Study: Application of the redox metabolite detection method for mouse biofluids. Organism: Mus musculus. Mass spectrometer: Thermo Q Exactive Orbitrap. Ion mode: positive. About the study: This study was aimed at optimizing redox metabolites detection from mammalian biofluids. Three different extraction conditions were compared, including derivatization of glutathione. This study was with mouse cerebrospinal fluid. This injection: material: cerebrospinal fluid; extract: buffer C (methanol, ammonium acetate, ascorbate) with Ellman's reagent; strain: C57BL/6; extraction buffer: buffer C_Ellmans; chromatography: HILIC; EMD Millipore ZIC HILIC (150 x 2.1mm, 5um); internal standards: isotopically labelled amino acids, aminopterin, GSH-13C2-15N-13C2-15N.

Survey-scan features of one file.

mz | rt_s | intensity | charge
137.046 | 358 | 1.7e6 | -
106.086 | 358 | 1.9e5 | -
269.088 | 359 | 4.4e5 | 1
291.069 | 359 | 3.4e5 | 1
74.096 | 364 | 4.1e6 | -
130.159 | 364 | 3.1e6 | 1
92.110 | 364 | 4.3e5 | -
139.119 | 365 | 2.8e6 | -
118.086 | 365 | 1.0e6 | 1
192.050 | 370 | 1.6e6 | -
150.058 | 370 | 8.3e5 | -
181.028 | 376 | 1.4e5 | -
165.051 | 377 | 2.4e5 | 1
524.042 | 377 | 2.2e5 | 1
806.940 | 377 | 1.7e5 | 1
367.005 | 379 | 1.9e6 | 1
388.986 | 379 | 1.7e6 | 1
445.977 | 379 | 4.8e5 | 1
238.099 | 379 | 3.1e5 | -
404.960 | 379 | 2.8e5 | -
776.966 | 379 | 2.0e5 | 1
219.097 | 379 | 1.7e5 | -
410.968 | 379 | 1.7e5 | -
348.994 | 379 | 1.6e5 | -
450.933 | 379 | 1.5e5 | -
168.011 | 379 | 1.5e5 | -
205.097 | 380 | 6.2e5 | 1
156.072 | 382 | 5.7e6 | -
74.096 | 382 | 4.0e6 | -
150.058 | 382 | 2.4e6 | 1
138.048 | 382 | 1.8e6 | -
188.070 | 382 | 7.1e5 | 1
133.032 | 382 | 5.2e5 | -
155.069 | 382 | 2.7e5 | -
158.068 | 382 | 2.3e5 | -
312.120 | 382 | 2.0e5 | -
109.063 | 382 | 2.0e5 | -
189.087 | 383 | 8.0e5 | 1
135.101 | 383 | 4.9e5 | -
130.050 | 383 | 4.5e5 | -
172.060 | 383 | 1.7e5 | -
203.102 | 383 | 1.6e5 | -
170.970 | 388 | 4.1e5 | -
139.050 | 391 | 4.7e5 | 1
244.092 | 394 | 7.0e5 | 1
112.050 | 394 | 6.3e5 | 1
538.004 | 394 | 1.5e5 | 1
141.066 | 394 | 1.4e5 | -
74.096 | 395 | 4.5e6 | -
418.961 | 395 | 1.9e5 | -
445.978 | 395 | 1.6e5 | -
174.998 | 397 | 2.2e5 | -
159.076 | 397 | 1.7e5 | -
182.190 | 397 | 1.6e5 | -
185.165 | 404 | 1.7e5 | -
229.154 | 407 | 2.4e5 | -
152.057 | 407 | 1.7e5 | -
146.980 | 407 | 1.6e5 | -
204.087 | 407 | 1.4e5 | -
436.341 | 409 | 2.4e5 | 1
74.096 | 416 | 4.8e6 | -
407.269 | 418 | 2.2e5 | -
74.096 | 422 | 5.5e6 | -
456.162 | 422 | 1.7e5 | 1
124.087 | 422 | 1.6e5 | -
170.092 | 424 | 4.2e5 | 1
118.086 | 424 | 3.1e5 | -
124.100 | 428 | 1.0e6 | -
77.091 | 428 | 2.3e5 | -
120.065 | 428 | 2.1e5 | -
122.084 | 436 | 4.3e6 | -
113.107 | 436 | 1.8e5 | -
418.961 | 437 | 3.7e5 | 1
445.978 | 437 | 2.6e5 | -
122.084 | 445 | 7.8e6 | -
74.096 | 445 | 5.1e6 | -
75.076 | 445 | 2.7e5 | -
121.081 | 445 | 2.6e5 | -
116.071 | 445 | 2.5e5 | -
136.076 | 451 | 1.9e5 | -
130.067 | 451 | 1.4e5 | -
192.108 | 452 | 2.5e6 | -
182.081 | 452 | 8.8e5 | 1
174.085 | 452 | 5.3e5 | -
165.054 | 452 | 2.2e5 | -
189.123 | 452 | 1.6e5 | -
191.105 | 452 | 1.6e5 | -
145.099 | 454 | 4.7e5 | -
170.092 | 454 | 3.1e5 | 1
74.096 | 457 | 6.1e6 | -
236.014 | 458 | 1.6e5 | -
240.096 | 458 | 1.5e5 | -
122.081 | 461 | 1.8e5 | -
189.087 | 463 | 2.8e5 | 1
418.961 | 472 | 3.0e6 | -
414.005 | 472 | 2.0e6 | 1
814.933 | 472 | 9.3e5 | -
445.977 | 472 | 9.0e5 | -
434.935 | 472 | 4.4e5 | -
238.099 | 472 | 4.1e5 | 1
836.914 | 472 | 1.8e5 | -
442.037 | 472 | 1.7e5 | -
474.009 | 472 | 1.6e5 | -
166.071 | 472 | 1.5e5 | -
440.943 | 473 | 1.3e5 | -
339.263 | 475 | 1.5e5 | 1
130.159 | 476 | 1.6e6 | 1
544.457 | 476 | 5.4e5 | -
190.107 | 476 | 4.9e5 | -
572.488 | 476 | 2.5e5 | -
284.196 | 476 | 2.5e5 | -
517.429 | 476 | 2.5e5 | -
162.112 | 478 | 2.5e6 | 1
160.133 | 478 | 3.3e5 | 1
203.066 | 478 | 3.3e5 | -
194.084 | 478 | 2.2e5 | -
74.096 | 479 | 6.5e6 | -
213.098 | 479 | 2.3e5 | -
74.096 | 484 | 6.8e6 | -
212.095 | 484 | 3.2e6 | -
237.108 | 484 | 1.2e6 | 1
175.108 | 484 | 5.8e5 | 1
239.139 | 484 | 3.7e5 | -
255.118 | 484 | 2.1e5 | -
253.103 | 484 | 1.9e5 | -
172.067 | 484 | 1.8e5 | -
190.034 | 484 | 1.5e5 | -
214.091 | 484 | 1.3e5 | -
174.040 | 485 | 1.2e6 | -
209.077 | 485 | 2.9e5 | -
225.071 | 485 | 1.4e5 | -
166.053 | 485 | 1.4e5 | -
323.012 | 487 | 4.5e5 | -
570.954 | 488 | 2.2e5 | 1
713.066 | 488 | 1.3e5 | -
565.999 | 490 | 9.0e5 | 1
365.173 | 493 | 1.6e5 | -
418.961 | 499 | 4.9e5 | -
445.977 | 499 | 2.2e5 | -
277.089 | 499 | 1.5e5 | -
74.096 | 502 | 6.5e6 | -
205.068 | 502 | 5.2e5 | 1
255.008 | 505 | 1.6e5 | -
418.961 | 514 | 8.1e5 | -
214.032 | 515 | 1.9e6 | 1
263.073 | 515 | 4.8e5 | 1
219.097 | 515 | 4.4e5 | 1
464.373 | 515 | 2.1e5 | -
228.195 | 515 | 2.0e5 | -
230.006 | 515 | 1.5e5 | -
248.016 | 517 | 1.4e5 | -
74.096 | 518 | 6.8e6 | -
120.065 | 521 | 1.9e6 | 1
310.112 | 521 | 4.9e5 | 1
274.091 | 521 | 2.3e5 | -
476.394 | 521 | 1.3e5 | -
74.096 | 523 | 9.1e6 | -
418.960 | 523 | 1.4e6 | -
414.005 | 523 | 1.2e6 | 1
332.094 | 523 | 6.9e5 | 1
171.113 | 523 | 6.6e5 | -
194.117 | 523 | 6.5e5 | -
814.932 | 523 | 4.8e5 | -
434.935 | 523 | 4.1e5 | -
445.977 | 523 | 2.9e5 | -
292.102 | 523 | 2.4e5 | 1
123.040 | 523 | 2.1e5 | -
277.199 | 523 | 1.4e5 | -
302.070 | 523 | 1.4e5 | -
441.162 | 524 | 8.6e7 | 1
125.076 | 524 | 1.1e6 | -
294.108 | 524 | 5.7e5 | 1
307.026 | 524 | 3.8e5 | -
175.072 | 524 | 3.5e5 | 1
312.120 | 524 | 2.7e5 | 1
120.044 | 524 | 1.4e5 | -
463.144 | 525 | 3.0e5 | 1
133.080 | 528 | 8.0e5 | -
391.101 | 528 | 2.0e5 | -
106.086 | 528 | 1.8e5 | -
156.077 | 530 | 6.3e6 | 1
149.023 | 530 | 3.6e5 | -
110.071 | 530 | 3.4e5 | -
132.071 | 530 | 2.5e5 | -
164.091 | 530 | 2.5e5 | -
165.088 | 531 | 1.2e7 | -
118.079 | 531 | 1.8e6 | -
164.084 | 531 | 5.5e5 | -
221.003 | 531 | 3.9e5 | -
177.039 | 534 | 6.9e5 | -
219.995 | 534 | 5.3e5 | -
298.039 | 534 | 2.5e5 | -
302.994 | 534 | 2.3e5 | -
232.042 | 536 | 4.5e6 | 1
230.027 | 536 | 7.6e5 | 1
234.077 | 536 | 4.6e5 | 1
191.066 | 536 | 2.5e5 | -
382.114 | 536 | 2.4e5 | -
114.066 | 536 | 2.4e5 | -
132.077 | 537 | 4.2e7 | 1
203.052 | 537 | 4.0e6 | 1
133.080 | 537 | 1.6e6 | 1
387.070 | 537 | 1.2e6 | 1
130.159 | 537 | 9.3e5 | -
104.070 | 537 | 6.4e5 | -
133.074 | 537 | 4.0e5 | -
244.079 | 537 | 3.2e5 | -
386.073 | 537 | 3.1e5 | -
233.026 | 537 | 2.8e5 | -
173.055 | 537 | 1.5e5 | -
148.060 | 539 | 3.0e6 | 1
90.055 | 539 | 1.8e6 | 1
336.089 | 539 | 7.9e5 | 1
461.016 | 539 | 4.1e5 | 1
416.060 | 539 | 1.6e5 | -
398.016 | 539 | 1.5e5 | -
383.038 | 540 | 1.0e7 | 1
382.042 | 540 | 2.6e6 | -
141.018 | 540 | 2.4e6 | -
276.998 | 540 | 1.8e6 | -
258.109 | 540 | 1.5e6 | 1
192.050 | 540 | 1.5e6 | -
375.052 | 540 | 1.1e6 | 1
373.037 | 540 | 8.9e5 | -
399.012 | 540 | 6.8e5 | -
333.086 | 540 | 5.2e5 | -
94.062 | 540 | 5.0e5 | -
214.995 | 540 | 4.4e5 | 1
210.061 | 540 | 4.3e5 | -
240.047 | 540 | 4.1e5 | 1
126.022 | 540 | 3.8e5 | -
566.041 | 540 | 2.5e5 | -
166.071 | 540 | 1.9e5 | -
337.030 | 540 | 1.5e5 | -
180.086 | 540 | 1.4e5 | -
744.092 | 540 | 1.3e5 | -
199.021 | 542 | 2.6e7 | 1
742.091 | 542 | 1.8e5 | -
372.546 | 542 | 1.7e5 | -
156.029 | 542 | 1.4e5 | -
146.045 | 543 | 1.8e5 | -
84.044 | 545 | 1.1e6 | -
348.070 | 545 | 3.0e5 | -
559.055 | 545 | 1.9e5 | 2
177.039 | 546 | 1.3e7 | 1
74.096 | 546 | 5.3e6 | -
141.018 | 546 | 3.4e6 | 1
418.961 | 546 | 1.9e6 | 1
129.018 | 546 | 1.7e6 | 1
194.066 | 546 | 1.2e6 | 1
284.028 | 546 | 9.3e5 | 2
95.013 | 546 | 7.9e5 | 1
368.082 | 546 | 6.4e5 | 1
414.005 | 546 | 6.2e5 | -
435.019 | 546 | 5.0e5 | 1
237.006 | 546 | 4.7e5 | -
255.016 | 546 | 4.5e5 | -
743.089 | 546 | 4.0e5 | -
159.029 | 546 | 2.8e5 | -
146.980 | 546 | 2.1e5 | -
552.075 | 546 | 1.7e5 | -
351.055 | 546 | 1.6e5 | -
406.114 | 546 | 1.6e5 | -
394.078 | 546 | 1.6e5 | -
575.034 | 546 | 1.6e5 | -
468.047 | 546 | 1.4e5 | -
361.056 | 548 | 4.9e6 | 1
378.083 | 548 | 1.7e6 | 1
360.060 | 548 | 1.2e6 | -
372.044 | 548 | 5.7e5 | -
376.038 | 548 | 4.9e5 | 2
147.069 | 548 | 2.5e5 | -
113.023 | 548 | 2.3e5 | -
129.066 | 548 | 2.3e5 | -
111.008 | 548 | 2.1e5 | -
375.539 | 548 | 2.0e5 | -
364.055 | 548 | 2.0e5 | -
148.004 | 548 | 1.6e5 | -
560.056 | 548 | 1.5e5 | 2
233.076 | 548 | 1.4e5 | -
126.022 | 549 | 8.1e5 | -
130.044 | 549 | 3.0e5 | -
368.049 | 549 | 1.9e5 | -
416.067 | 551 | 3.2e5 | -
130.043 | 551 | 1.9e5 | -
85.028 | 551 | 1.7e5 | -
147.028 | 551 | 1.5e5 | -
74.096 | 552 | 5.9e6 | -
101.071 | 552 | 9.2e5 | -
567.049 | 552 | 6.7e5 | 1
147.069 | 552 | 6.3e5 | -
551.073 | 552 | 5.7e5 | -
377.087 | 552 | 4.6e5 | -
550.065 | 552 | 1.5e5 | -
375.040 | 554 | 1.1e6 | -
147.082 | 554 | 5.5e5 | -
130.046 | 554 | 5.2e5 | -
130.010 | 554 | 1.4e5 | -
131.053 | 555 | 4.6e6 | 1
391.018 | 555 | 7.2e5 | 1
130.045 | 555 | 6.6e5 | -
377.038 | 555 | 1.4e5 | -
135.101 | 557 | 6.1e5 | -
147.076 | 558 | 1.0e8 | 1
130.050 | 558 | 9.2e7 | 1
74.096 | 558 | 8.8e6 | -
84.044 | 558 | 3.9e6 | 1
101.071 | 558 | 1.1e6 | -
148.073 | 558 | 8.0e5 | -
114.091 | 558 | 6.5e5 | -
281.061 | 558 | 4.3e5 | -
131.047 | 558 | 3.5e5 | -
576.409 | 558 | 1.8e5 | -
256.012 | 558 | 1.6e5 | -
620.435 | 558 | 1.5e5 | -
664.461 | 558 | 1.5e5 | -
532.383 | 558 | 1.5e5 | -
169.058 | 560 | 9.3e5 | 1
171.076 | 560 | 7.3e5 | 1
102.055 | 560 | 2.9e5 | -
74.096 | 561 | 6.4e6 | -
219.995 | 564 | 3.8e5 | -
302.994 | 564 | 2.1e5 | -
120.044 | 564 | 1.3e5 | -
74.096 | 565 | 7.7e6 | -
267.097 | 565 | 2.9e5 | -
397.022 | 565 | 1.5e5 | -
221.003 | 567 | 6.0e5 | 1
256.092 | 567 | 1.4e5 | -
162.076 | 568 | 1.4e6 | -
365.105 | 568 | 2.7e5 | 1
74.096 | 573 | 7.7e6 | -
162.076 | 573 | 1.9e6 | 1
180.086 | 573 | 7.3e5 | -
144.982 | 573 | 4.3e5 | -
144.065 | 573 | 3.6e5 | 1
384.114 | 573 | 1.9e5 | -
464.373 | 573 | 1.7e5 | 1
448.363 | 573 | 1.7e5 | -
74.096 | 577 | 5.3e6 | -
227.114 | 579 | 1.2e6 | 1
436.341 | 579 | 1.7e5 | 1
154.074 | 580 | 1.4e6 | -
106.050 | 580 | 3.0e5 | -
136.064 | 584 | 2.5e5 | -
74.096 | 585 | 6.9e6 | -
198.085 | 591 | 1.5e5 | -
508.073 | 591 | 1.4e5 | 1
139.055 | 593 | 4.0e5 | -
184.073 | 593 | 3.0e5 | -
156.987 | 593 | 1.6e5 | -
451.007 | 594 | 1.5e5 | -
176.103 | 597 | 1.3e6 | 1
74.096 | 599 | 8.2e6 | -
147.076 | 599 | 3.2e6 | 1
130.050 | 599 | 2.4e6 | 1
159.076 | 599 | 1.1e6 | 1
165.087 | 599 | 7.8e5 | -
139.123 | 599 | 6.8e5 | 1
132.077 | 599 | 6.7e5 | -
414.005 | 599 | 6.5e5 | 1
418.961 | 599 | 5.0e5 | -
441.162 | 599 | 3.2e5 | -
111.092 | 599 | 3.2e5 | -
113.107 | 599 | 3.0e5 | -
177.039 | 599 | 2.9e5 | -
182.165 | 599 | 1.6e5 | -
184.181 | 599 | 1.4e5 | -
210.196 | 599 | 1.4e5 | -
598.000 | 600 | 8.1e5 | 1
544.457 | 600 | 3.5e5 | 1
626.030 | 602 | 2.2e5 | 1
572.488 | 602 | 1.5e5 | 1
241.129 | 604 | 1.3e6 | 1
156.077 | 604 | 1.2e6 | 1
102.128 | 604 | 3.8e5 | -
517.429 | 604 | 1.4e5 | -
74.096 | 607 | 9.7e6 | 1
276.118 | 609 | 2.6e6 | 1
212.043 | 609 | 3.6e5 | -
210.061 | 611 | 1.1e6 | 1
233.026 | 611 | 8.6e5 | 1
192.050 | 611 | 8.0e5 | 1
166.071 | 613 | 4.6e6 | 1
442.037 | 613 | 2.1e5 | -
365.105 | 613 | 2.0e5 | -
284.196 | 613 | 2.0e5 | -
120.065 | 613 | 1.5e5 | -
255.008 | 617 | 5.2e5 | -
174.998 | 617 | 3.1e5 | -
232.129 | 617 | 3.1e5 | -
236.998 | 617 | 2.0e5 | -
235.056 | 617 | 1.6e5 | -
114.091 | 620 | 5.4e5 | -
74.096 | 624 | 7.4e6 | -
249.045 | 626 | 3.5e5 | 1
277.139 | 626 | 3.3e5 | 1
74.096 | 631 | 5.9e6 | -
135.101 | 635 | 3.6e5 | -
74.096 | 637 | 6.5e6 | -
